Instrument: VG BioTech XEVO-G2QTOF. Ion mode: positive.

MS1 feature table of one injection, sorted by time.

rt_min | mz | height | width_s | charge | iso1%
7.55 | 325.182 | 1.3e2 | 5 | - | -
7.56 | 469.264 | 3.5e2 | 3 | - | -
7.56 | 90.505 | 3.3e2 | 5 | - | -
7.56 | 110.020 | 3.2e2 | 4 | - | -
7.56 | 514.317 | 3.0e2 | 6 | - | -
7.56 | 325.176 | 2.8e2 | 4 | - | -
7.56 | 515.313 | 1.4e2 | 3 | - | -
7.56 | 223.987 | 1.4e2 | 7 | - | -
7.56 | 552.242 | 1.4e2 | 2 | - | -
7.56 | 507.200 | 1.3e2 | 4 | - | -
7.56 | 454.273 | 1.3e2 | 2 | - | -
7.56 | 267.174 | 5.1e2 | 8 | 1 | 20
7.56 | 265.160 | 3.0e2 | 2 | - | -
7.56 | 307.120 | 2.1e2 | 3 | - | -
7.56 | 153.127 | 1.5e2 | 2 | - | -
7.56 | 437.268 | 1.4e2 | 2 | - | -
7.57 | 485.267 | 1.2e2 | 3 | - | -
7.57 | 479.262 | 5.1e2 | 5 | - | -
7.57 | 451.249 | 4.6e2 | 6 | - | -
7.57 | 515.285 | 3.3e2 | 2 | - | -
7.57 | 560.349 | 2.5e2 | 3 | 1 | 25
7.57 | 140.998 | 1.3e2 | 3 | - | -
7.58 | 553.244 | 5.8e2 | 1 | - | -
7.58 | 327.130 | 4.1e2 | 4 | - | -
7.58 | 306.615 | 2.9e2 | 5 | - | -
7.58 | 531.309 | 2.3e2 | 4 | - | -
7.58 | 533.309 | 1.8e2 | 4 | - | -
7.58 | 130.050 | 1.4e2 | 4 | - | -
7.58 | 307.615 | 1.2e2 | 3 | - | -
7.59 | 553.227 | 2.6e2 | 3 | - | -
7.59 | 486.294 | 1.4e2 | 2 | - | -
7.59 | 163.037 | 1.4e2 | 4 | - | -
7.59 | 515.322 | 1.3e2 | 2 | - | -
7.59 | 525.225 | 1.3e2 | 3 | - | -
7.60 | 717.370 | 3.0e2 | 3 | - | -
7.60 | 185.154 | 1.3e2 | 4 | - | -
7.60 | 479.255 | 5.6e2 | 5 | - | -
7.60 | 717.382 | 5.0e2 | 4 | - | -
7.60 | 435.261 | 3.3e2 | 3 | - | -
7.60 | 469.260 | 2.2e2 | 4 | - | -
7.60 | 188.958 | 2.0e2 | 4 | - | -
7.60 | 554.251 | 1.4e2 | 3 | - | -
7.61 | 491.299 | 3.5e2 | 4 | 1 | 27
7.61 | 553.237 | 2.6e2 | 2 | - | -
7.61 | 515.290 | 2.1e2 | 4 | - | -
7.61 | 532.301 | 4.2e2 | 3 | - | -
7.61 | 717.394 | 3.8e2 | 4 | 1 | 73
7.61 | 169.086 | 3.2e2 | 11 | - | -
7.61 | 149.930 | 1.5e2 | 2 | - | -
7.61 | 499.283 | 1.5e2 | 2 | - | -
7.62 | 90.505 | 1.8e2 | 2 | - | -
7.62 | 530.320 | 1.6e2 | 2 | - | -
7.62 | 328.134 | 1.2e2 | 1 | - | -
7.62 | 269.202 | 1.2e2 | 2 | - | -
7.62 | 113.017 | 2.7e2 | 1 | - | -
7.62 | 209.061 | 2.2e2 | 4 | - | -
7.62 | 295.224 | 1.8e2 | 8 | - | -
7.62 | 181.161 | 1.3e2 | 2 | - | -
7.62 | 441.296 | 1.2e2 | 3 | - | -
7.63 | 94.044 | 1.8e2 | 3 | - | -
7.63 | 489.314 | 5.2e2 | 1 | - | -
7.64 | 517.343 | 2.6e2 | 7 | - | -
7.64 | 269.209 | 1.3e2 | 6 | - | -
7.65 | 311.199 | 4.8e2 | 5 | - | -
7.65 | 541.333 | 1.6e2 | 4 | - | -
7.66 | 417.245 | 6.5e2 | 5 | - | -
7.66 | 265.159 | 4.5e2 | 3 | - | -
7.66 | 139.990 | 1.8e2 | 8 | - | -
7.66 | 153.129 | 1.5e2 | 4 | - | -
7.66 | 266.601 | 1.2e2 | 4 | - | -
7.67 | 510.227 | 2.8e2 | 5 | - | -
7.67 | 293.184 | 1.8e2 | 7 | - | -
7.69 | 269.214 | 1.7e2 | 4 | - | -
7.70 | 451.247 | 6.2e2 | 4 | - | -
7.70 | 1003.556 | 2.0e2 | 6 | - | -
7.70 | 131.531 | 1.8e2 | 4 | - | -
7.70 | 470.268 | 1.6e2 | 5 | - | -
7.72 | 509.238 | 5.1e2 | 4 | - | -
7.72 | 469.251 | 3.5e2 | 4 | - | -
7.72 | 190.958 | 1.7e2 | 8 | - | -
7.72 | 139.987 | 2.2e2 | 11 | - | -
7.72 | 102.033 | 1.2e2 | 6 | - | -
7.73 | 158.003 | 1.4e2 | 11 | - | -
7.73 | 1003.568 | 1.4e2 | 5 | - | -
7.73 | 90.499 | 1.2e2 | 6 | - | -
7.74 | 169.981 | 1.7e2 | 2 | - | -
7.74 | 223.991 | 1.2e2 | 2 | - | -
7.74 | 197.154 | 1.2e2 | 9 | - | -
7.75 | 281.251 | 1.8e2 | 4 | - | -
7.75 | 169.081 | 1.6e2 | 3 | - | -
7.75 | 293.205 | 1.2e2 | 3 | - | -
7.76 | 311.202 | 3.8e2 | 4 | - | -
7.76 | 213.182 | 1.2e2 | 6 | - | -
7.76 | 265.160 | 2.9e2 | 4 | - | -
7.76 | 472.276 | 1.8e2 | 3 | - | -
7.76 | 156.990 | 1.8e2 | 3 | - | -
7.76 | 112.519 | 1.7e2 | 5 | - | -
7.76 | 149.928 | 1.2e2 | 2 | - | -
7.76 | 415.215 | 1.2e2 | 3 | - | -
7.76 | 253.216 | 1.2e2 | 3 | - | -
7.77 | 532.330 | 4.9e2 | 3 | - | -
7.77 | 269.208 | 2.1e2 | 5 | - | -
7.77 | 283.606 | 1.6e2 | 4 | - | -
7.77 | 274.603 | 1.3e2 | 4 | - | -
7.78 | 470.254 | 2.6e2 | 6 | - | -
7.78 | 284.606 | 2.4e2 | 3 | - | -
7.78 | 169.088 | 2.0e2 | 4 | - | -
7.78 | 223.987 | 1.6e2 | 3 | - | -
7.78 | 188.957 | 1.3e2 | 3 | - | -
7.79 | 415.231 | 3.5e2 | 3 | - | -
7.79 | 266.629 | 2.0e2 | 2 | - | -
7.79 | 149.933 | 1.9e2 | 3 | - | -
7.79 | 295.202 | 1.6e2 | 5 | - | -
7.79 | 169.977 | 1.2e2 | 2 | - | -
7.79 | 525.228 | 5.6e2 | 3 | 1 | 18
7.79 | 184.986 | 3.6e2 | 7 | - | -
7.79 | 311.208 | 2.2e2 | 4 | - | -
7.80 | 583.227 | 1.2e2 | 10 | - | -
7.81 | 251.200 | 2.0e2 | 5 | - | -
7.81 | 94.045 | 1.9e2 | 5 | - | -
7.81 | 190.956 | 1.4e2 | 4 | - | -
7.84 | 281.248 | 2.2e2 | 4 | - | -
7.84 | 181.155 | 1.4e2 | 4 | - | -
7.84 | 91.503 | 1.3e2 | 7 | - | -
7.84 | 186.977 | 1.5e2 | 6 | - | -
7.85 | 169.090 | 2.1e2 | 3 | - | -
7.85 | 295.221 | 1.5e2 | 4 | - | -
7.86 | 112.518 | 2.5e2 | 5 | - | -
7.86 | 182.960 | 1.7e2 | 3 | - | -
7.86 | 188.955 | 1.4e2 | 3 | - | -
7.86 | 163.039 | 1.4e2 | 1 | - | -
7.86 | 131.534 | 1.3e2 | 1 | - | -
7.86 | 186.954 | 1.2e2 | 4 | - | -
7.87 | 433.230 | 2.5e2 | 2 | - | -
7.87 | 464.678 | 1.9e2 | 4 | - | -
7.87 | 197.158 | 1.3e2 | 4 | - | -
7.87 | 265.156 | 1.2e2 | 2 | - | -
7.87 | 407.302 | 1.1e2 | 4 | - | -
7.87 | 140.994 | 1.2e2 | 5 | - | -
7.88 | 102.032 | 1.5e2 | 4 | - | -
7.88 | 269.214 | 1.9e2 | 2 | - | -
7.88 | 407.291 | 2.2e2 | 4 | - | -
7.88 | 113.017 | 1.7e2 | 6 | - | -
7.89 | 223.989 | 1.8e2 | 1 | - | -
7.89 | 186.957 | 1.5e2 | 8 | - | -
7.89 | 195.996 | 1.2e2 | 1 | - | -
7.89 | 190.955 | 3.2e2 | 1 | - | -
7.89 | 251.141 | 1.7e2 | 2 | - | -
7.89 | 213.185 | 1.5e2 | 2 | - | -
7.89 | 611.157 | 1.3e2 | 2 | - | -
7.89 | 110.023 | 1.2e2 | 2 | - | -
7.90 | 1003.804 | 1.2e2 | 2 | - | -
7.90 | 525.227 | 3.5e2 | 3 | - | -
7.90 | 415.223 | 2.9e2 | 6 | - | -
7.90 | 148.061 | 1.5e2 | 2 | - | -
7.90 | 527.225 | 1.5e2 | 1 | - | -
7.90 | 253.217 | 1.4e2 | 3 | - | -
7.90 | 141.984 | 1.2e2 | 2 | - | -
7.90 | 186.976 | 1.9e2 | 2 | - | -
7.91 | 111.518 | 2.7e2 | 3 | - | -
7.91 | 90.505 | 2.5e2 | 2 | - | -
7.91 | 487.264 | 1.7e2 | 2 | - | -
7.91 | 190.961 | 1.2e2 | 1 | - | -
7.91 | 345.211 | 1.2e2 | 1 | - | -
7.92 | 504.293 | 2.5e2 | 2 | - | -
7.92 | 269.207 | 1.9e2 | 3 | - | -
7.92 | 158.002 | 1.4e2 | 1 | - | -
7.92 | 415.232 | 2.0e2 | 2 | - | -
7.92 | 128.950 | 1.6e2 | 1 | - | -
7.92 | 268.176 | 3.2e2 | 5 | - | -
7.92 | 487.271 | 2.7e2 | 5 | - | -
7.92 | 327.190 | 1.7e2 | 6 | - | -
7.93 | 295.223 | 1.6e2 | 3 | - | -
7.93 | 199.168 | 1.3e2 | 8 | - | -
7.94 | 125.094 | 4.3e2 | 5 | - | -
7.94 | 437.258 | 1.6e2 | 3 | - | -
7.94 | 163.038 | 1.6e2 | 7 | - | -
7.94 | 130.051 | 1.5e2 | 6 | - | -
7.94 | 274.612 | 1.3e2 | 5 | - | -
7.95 | 435.250 | 5.8e2 | 5 | - | -
7.95 | 959.553 | 2.7e2 | 4 | - | -
7.95 | 517.348 | 2.4e2 | 6 | - | -
7.95 | 296.620 | 2.3e2 | 5 | - | -
7.95 | 1003.587 | 1.5e2 | 5 | - | -
7.95 | 982.477 | 1.3e2 | 4 | - | -
7.95 | 960.574 | 1.3e2 | 5 | - | -
7.95 | 469.250 | 1.3e2 | 7 | - | -
7.96 | 958.562 | 6.0e2 | 6 | - | -
7.96 | 123.080 | 4.2e2 | 5 | - | -
7.96 | 963.525 | 3.9e2 | 6 | - | -
7.96 | 987.599 | 3.5e2 | 6 | - | -
7.96 | 541.320 | 2.2e2 | 6 | - | -
7.96 | 297.620 | 1.4e2 | 6 | - | -
8.00 | 275.611 | 3.0e2 | 6 | - | -
8.00 | 502.312 | 1.9e2 | 3 | - | -
8.00 | 190.955 | 1.5e2 | 8 | - | -
8.00 | 438.267 | 1.3e2 | 4 | - | -
8.01 | 514.313 | 2.7e2 | 7 | - | -
8.01 | 112.520 | 1.9e2 | 6 | - | -
8.02 | 94.044 | 1.5e2 | 4 | - | -
8.02 | 268.185 | 1.5e2 | 5 | - | -
8.02 | 472.304 | 3.6e2 | 2 | - | -
8.02 | 453.282 | 2.7e2 | 1 | - | -
8.03 | 184.984 | 4.1e2 | 13 | - | -
8.03 | 139.987 | 2.8e2 | 2 | - | -
8.03 | 112.516 | 1.2e2 | 8 | - | -
8.03 | 517.338 | 2.4e2 | 2 | - | -
8.03 | 297.243 | 1.2e2 | 5 | - | -
8.03 | 110.021 | 2.8e2 | 2 | - | -
8.03 | 493.233 | 2.4e2 | 5 | 1 | 47
8.04 | 455.275 | 3.1e2 | 3 | - | -
8.04 | 130.966 | 1.2e2 | 6 | - | -
8.04 | 516.341 | 2.5e2 | 1 | - | -
8.04 | 213.181 | 1.4e2 | 2 | - | -
8.05 | 497.274 | 4.6e2 | 2 | 1 | 28
8.05 | 500.334 | 1.3e2 | 1 | - | -
8.05 | 111.520 | 3.0e2 | 2 | - | -
8.05 | 147.930 | 1.5e2 | 3 | - | -
8.05 | 131.533 | 1.3e2 | 9 | - | -
8.06 | 90.507 | 5.1e2 | 1 | - | -
8.06 | 91.503 | 1.8e2 | 3 | - | -
8.07 | 148.059 | 1.4e2 | 4 | - | -
8.07 | 186.981 | 1.9e2 | 2 | - | -
8.07 | 295.225 | 1.5e2 | 4 | - | -
8.07 | 471.271 | 1.3e2 | 8 | - | -
8.07 | 516.333 | 2.7e2 | 3 | - | -
8.07 | 163.035 | 1.4e2 | 2 | - | -
8.08 | 486.293 | 1.4e2 | 2 | - | -
8.08 | 281.248 | 2.8e2 | 2 | - | -
8.08 | 142.122 | 2.5e2 | 1 | - | -
8.08 | 268.179 | 2.2e2 | 2 | - | -
8.08 | 141.982 | 1.2e2 | 2 | - | -
8.09 | 163.040 | 1.8e2 | 11 | - | -
8.09 | 433.236 | 1.3e2 | 2 | - | -
8.09 | 453.260 | 3.8e2 | 2 | - | -
8.09 | 190.955 | 1.4e2 | 2 | - | -
8.10 | 112.520 | 2.4e2 | 4 | - | -
8.10 | 435.266 | 1.4e2 | 3 | - | -
8.11 | 130.048 | 1.2e2 | 8 | - | -
8.11 | 91.501 | 2.1e2 | 2 | - | -
8.11 | 413.211 | 1.9e2 | 4 | - | -
8.11 | 273.591 | 1.7e2 | 4 | - | -
8.11 | 94.045 | 1.6e2 | 5 | - | -
8.12 | 523.215 | 2.7e2 | 5 | - | -
8.12 | 265.163 | 2.5e2 | 3 | - | -
8.12 | 500.329 | 1.9e2 | 5 | - | -
8.12 | 273.609 | 1.4e2 | 5 | - | -
8.12 | 504.297 | 1.2e2 | 2 | - | -
8.13 | 437.259 | 2.8e2 | 5 | - | -
8.13 | 488.295 | 1.3e2 | 5 | - | -
8.15 | 419.259 | 3.3e2 | 4 | 1 | 28
8.15 | 500.347 | 1.9e2 | 4 | - | -
8.15 | 401.246 | 1.5e2 | 3 | - | -
8.15 | 285.185 | 1.2e2 | 8 | - | -
8.16 | 451.244 | 6.3e2 | 6 | 1 | 24
8.16 | 437.275 | 4.7e2 | 5 | - | -
8.17 | 498.321 | 3.3e2 | 5 | - | -
8.17 | 407.219 | 3.1e2 | 4 | - | -
8.17 | 472.289 | 1.9e2 | 3 | - | -
8.17 | 491.204 | 1.6e2 | 4 | - | -
8.17 | 491.225 | 3.0e2 | 3 | 1 | 48
8.17 | 436.261 | 2.7e2 | 4 | - | -
8.17 | 266.163 | 2.3e2 | 2 | - | -
8.17 | 512.310 | 1.4e2 | 3 | - | -
8.17 | 190.958 | 1.3e2 | 4 | - | -
8.18 | 469.258 | 4.0e2 | 5 | - | -
8.18 | 131.533 | 2.3e2 | 2 | - | -
8.18 | 454.256 | 2.1e2 | 3 | - | -
8.18 | 468.240 | 1.7e2 | 2 | - | -
8.18 | 285.178 | 1.2e2 | 4 | - | -
8.19 | 487.294 | 4.2e2 | 5 | - | -
8.19 | 233.192 | 2.5e2 | 3 | - | -
8.19 | 156.988 | 1.8e2 | 3 | - | -
8.19 | 160.099 | 1.8e2 | 3 | - | -
8.19 | 417.240 | 1.7e2 | 3 | - | -
8.19 | 507.214 | 5.3e2 | 4 | - | -
8.19 | 515.315 | 3.2e2 | 3 | - | -
8.19 | 285.191 | 1.6e2 | 1 | - | -
8.19 | 471.283 | 1.4e2 | 3 | - | -
8.20 | 265.158 | 6.8e2 | 7 | - | -
8.20 | 491.231 | 2.0e2 | 3 | - | -
8.20 | 454.272 | 2.2e2 | 5 | - | -
8.20 | 171.147 | 1.2e2 | 5 | - | -
8.21 | 515.325 | 2.8e2 | 1 | - | -
8.21 | 110.017 | 1.7e2 | 1 | - | -
8.21 | 512.290 | 1.6e2 | 3 | - | -
8.21 | 325.238 | 6.9e2 | 4 | 1 | 19
8.21 | 94.045 | 1.4e2 | 5 | - | -
8.21 | 451.258 | 1.2e2 | 3 | - | -
8.21 | 569.323 | 1.2e2 | 2 | - | -
8.22 | 498.318 | 2.3e2 | 1 | - | -
8.22 | 182.958 | 1.4e2 | 1 | - | -
8.22 | 469.239 | 1.2e2 | 2 | - | -
8.22 | 112.521 | 1.8e2 | 3 | - | -
8.23 | 186.980 | 2.1e2 | 8 | - | -
8.23 | 295.228 | 1.2e2 | 2 | - | -
8.23 | 470.283 | 2.5e2 | 1 | - | -
8.23 | 415.215 | 2.3e2 | 2 | - | -
8.24 | 176.090 | 1.3e2 | 2 | - | -
8.24 | 163.035 | 1.7e2 | 2 | - | -
8.24 | 269.188 | 3.9e2 | 3 | - | -
8.24 | 453.253 | 2.8e2 | 2 | - | -
8.24 | 514.336 | 1.5e2 | 1 | - | -
8.24 | 611.154 | 1.3e2 | 2 | - | -
8.25 | 251.202 | 1.4e2 | 3 | - | -
8.26 | 90.506 | 3.6e2 | 5 | - | -
8.26 | 285.183 | 3.0e2 | 1 | - | -
8.26 | 156.992 | 1.8e2 | 1 | - | -
8.26 | 267.172 | 3.3e2 | 2 | - | -
8.26 | 295.204 | 1.4e2 | 2 | - | -
8.27 | 483.235 | 3.8e2 | 3 | - | -
8.27 | 94.043 | 1.6e2 | 2 | - | -
8.27 | 171.101 | 2.8e2 | 3 | - | -
8.27 | 490.315 | 2.5e2 | 4 | - | -
8.27 | 142.121 | 2.3e2 | 2 | - | -
8.27 | 519.350 | 1.4e2 | 3 | - | -
8.28 | 611.164 | 1.6e2 | 1 | - | -
8.28 | 251.140 | 1.4e2 | 2 | - | -
8.28 | 285.187 | 4.6e2 | 2 | - | -
8.28 | 110.019 | 2.5e2 | 8 | - | -
8.28 | 190.957 | 1.8e2 | 8 | - | -
8.28 | 269.195 | 1.5e2 | 4 | - | -
8.28 | 511.251 | 1.4e2 | 6 | - | -
8.28 | 419.263 | 2.3e2 | 2 | - | -
8.28 | 251.198 | 1.2e2 | 4 | - | -
8.29 | 518.350 | 3.5e2 | 4 | - | -
8.29 | 149.932 | 1.6e2 | 3 | - | -
8.29 | 299.255 | 1.2e2 | 4 | - | -
8.29 | 295.227 | 1.2e2 | 3 | - | -
8.32 | 111.521 | 3.4e2 | 10 | - | -
8.32 | 94.045 | 2.4e2 | 3 | - | -
8.32 | 91.502 | 2.2e2 | 5 | - | -
8.32 | 163.038 | 1.9e2 | 1 | - | -
8.32 | 186.982 | 1.8e2 | 3 | - | -
8.32 | 223.988 | 1.5e2 | 4 | - | -
8.33 | 112.518 | 3.0e2 | 4 | - | -
8.33 | 297.243 | 2.8e2 | 2 | - | -
8.33 | 437.254 | 1.5e2 | 4 | - | -
8.34 | 423.287 | 1.2e2 | 2 | - | -
8.34 | 90.504 | 3.2e2 | 6 | - | -
8.34 | 419.256 | 3.2e2 | 3 | - | -
8.35 | 443.304 | 1.4e2 | 1 | - | -
8.36 | 149.930 | 1.8e2 | 1 | - | -
8.36 | 367.147 | 3.2e2 | 2 | - | -
8.36 | 451.243 | 1.6e2 | 3 | - | -
8.36 | 199.175 | 1.3e2 | 1 | - | -
8.36 | 261.224 | 2.6e2 | 3 | - | -
8.36 | 297.236 | 2.1e2 | 3 | - | -
8.36 | 176.092 | 1.3e2 | 2 | - | -
8.37 | 498.320 | 1.5e2 | 2 | - | -
8.37 | 443.317 | 2.8e2 | 2 | - | -
8.37 | 449.232 | 2.2e2 | 1 | - | -
8.37 | 368.146 | 2.1e2 | 3 | - | -
8.37 | 90.509 | 1.6e2 | 2 | - | -
8.38 | 453.262 | 3.9e2 | 4 | - | -
8.38 | 279.232 | 2.7e2 | 5 | - | -
8.38 | 358.166 | 1.9e2 | 2 | - | -
8.38 | 611.156 | 1.2e2 | 4 | - | -
8.38 | 267.174 | 4.8e2 | 5 | - | -
8.39 | 367.153 | 3.6e2 | 2 | 2 | 43
8.39 | 281.246 | 2.8e2 | 7 | - | -
8.39 | 715.319 | 2.6e2 | 1 | - | -
8.39 | 335.253 | 1.8e2 | 3 | - | -
8.39 | 253.219 | 1.4e2 | 2 | - | -
8.39 | 497.309 | 2.0e2 | 2 | - | -
8.40 | 90.505 | 4.6e2 | 2 | - | -
8.40 | 715.339 | 2.1e2 | 3 | - | -
8.40 | 516.334 | 3.3e2 | 2 | - | -
8.40 | 261.220 | 2.9e2 | 2 | - | -
8.40 | 449.226 | 1.8e2 | 2 | - | -
8.40 | 354.280 | 1.8e2 | 2 | - | -
8.40 | 199.166 | 1.4e2 | 2 | - | -
8.40 | 91.506 | 1.3e2 | 1 | - | -
8.41 | 443.315 | 2.4e2 | 3 | - | -
8.41 | 297.242 | 2.2e2 | 1 | - | -
8.41 | 227.201 | 1.6e2 | 4 | - | -
8.41 | 516.345 | 1.1e2 | 1 | - | -
8.41 | 367.147 | 2.4e2 | 3 | - | -
8.41 | 113.017 | 2.2e2 | 3 | - | -
8.41 | 148.062 | 1.8e2 | 3 | - | -
8.41 | 283.170 | 1.5e2 | 1 | - | -
8.41 | 186.957 | 1.5e2 | 4 | - | -
8.41 | 147.931 | 2.0e2 | 4 | - | -
8.41 | 186.986 | 1.7e2 | 2 | - | -
8.41 | 102.034 | 1.4e2 | 3 | - | -
8.42 | 516.324 | 2.2e2 | 1 | - | -
8.42 | 488.302 | 2.0e2 | 4 | - | -
8.42 | 130.048 | 1.6e2 | 1 | - | -
8.42 | 142.122 | 2.5e2 | 3 | - | -
8.42 | 268.173 | 1.6e2 | 1 | - | -
8.42 | 188.958 | 1.6e2 | 9 | - | -
8.42 | 265.159 | 1.5e2 | 3 | - | -
8.43 | 186.976 | 2.3e2 | 1 | - | -
8.43 | 435.250 | 1.5e2 | 4 | - | -
8.43 | 131.533 | 1.5e2 | 2 | - | -
8.43 | 91.503 | 1.7e2 | 2 | - | -
8.43 | 279.238 | 1.6e2 | 2 | - | -
8.43 | 156.991 | 1.3e2 | 4 | - | -
8.44 | 279.230 | 2.1e2 | 4 | - | -
8.44 | 251.137 | 1.4e2 | 4 | - | -
